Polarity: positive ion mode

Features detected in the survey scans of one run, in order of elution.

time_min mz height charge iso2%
14.46 399.317 1.2e1 - -
14.47 968.573 2.3e1 - -
14.48 302.989 6.0e1 - -
14.48 544.212 1.5e1 - -
14.48 378.350 1.3e1 - -
14.48 101.014 9.7e0 - -
14.49 639.136 2.3e1 - -
14.49 685.120 2.1e1 - -
14.49 154.973 9.1e0 - -
14.49 100.012 1.4e1 - -
14.50 543.215 4.2e1 - -
14.50 538.200 1.6e1 - -
14.50 536.197 1.4e1 - -
14.50 503.217 1.2e1 - -
14.51 628.496 1.1e1 - -
14.52 512.245 2.4e1 - -
14.52 1025.499 1.3e1 - -
14.53 143.964 4.9e1 - -
14.53 540.195 4.4e1 - -
14.53 290.615 2.9e1 - -
14.53 144.985 1.6e1 - -
14.53 970.573 1.1e1 - -
14.53 1026.448 1.0e1 - -
14.54 291.621 2.2e1 - -
14.55 284.911 1.7e1 - -
14.55 550.531 1.2e1 - -
14.55 145.960 1.7e1 - -
14.56 492.459 1.3e1 - -
14.56 530.335 1.1e1 - -
14.57 468.283 2.4e1 - -
14.57 286.917 1.1e1 - -
14.58 186.983 2.8e1 - -
14.59 989.530 1.5e1 - -
14.59 592.582 1.4e1 - -
14.59 271.604 1.0e1 - -
14.60 257.273 4.1e1 - -
14.60 512.744 1.4e1 - -
14.60 125.972 1.1e1 - -
14.60 540.201 3.6e1 - -
14.60 580.569 1.4e1 - -
14.60 484.289 1.2e1 - -
14.60 634.635 1.2e1 - -
14.61 302.983 5.1e1 - -
14.61 182.968 4.0e1 - -
14.61 271.102 3.4e1 - -
14.61 1023.445 1.7e1 - -
14.61 450.270 1.6e1 - -
14.62 554.557 1.1e1 - -
14.63 967.556 3.4e1 1 -
14.63 506.256 3.2e1 - -
14.63 337.285 2.6e1 - -
14.63 100.014 2.0e1 - -
14.63 511.238 1.2e1 - -
14.63 443.336 1.0e1 - -
14.64 367.630 3.1e1 - -
14.64 641.122 3.1e1 - -
14.64 110.023 1.6e1 - -
14.64 494.485 1.5e1 - -
14.64 496.499 1.1e1 - -
14.64 594.587 1.0e1 - -
14.65 965.551 3.0e1 - -
14.65 716.355 1.6e1 - -
14.65 1024.503 1.3e1 - -
14.65 880.177 1.0e1 - -
14.66 483.279 4.1e1 - -
14.66 636.291 3.0e1 - -
14.66 724.388 2.0e1 - -
14.66 417.242 1.1e1 - -
14.66 158.963 9.1e0 - -
14.67 354.347 2.5e1 - -
14.67 578.195 2.0e1 - -
14.67 731.429 1.2e1 - -
14.67 149.026 9.1e0 - -
14.68 101.012 1.2e1 - -
14.68 546.507 1.0e1 - -
14.68 991.538 1.0e1 - -
14.69 641.129 2.5e1 - -
14.69 685.150 2.0e1 - -
14.69 144.989 1.4e1 - -
14.69 337.275 1.3e1 - -
14.70 102.130 1.3e1 - -
14.70 484.266 1.2e1 - -
14.70 518.466 1.2e1 - -
14.70 291.121 1.0e1 - -
14.70 526.414 9.1e0 - -
14.71 304.990 2.2e1 - -
14.71 538.551 1.3e1 - -
14.71 239.239 1.3e1 - -
14.71 580.600 1.2e1 - -
14.71 520.499 1.9e1 - -
14.71 1025.506 1.2e1 - -
14.72 449.274 5.2e1 - -
14.72 290.622 1.9e1 - -
14.73 142.998 1.6e1 - -
14.73 564.557 1.5e1 - -
14.73 618.610 1.2e1 - -
14.74 243.891 4.9e1 - -
14.74 271.107 3.5e1 - -
14.74 483.287 2.5e1 - -
14.74 537.195 1.2e1 3 -
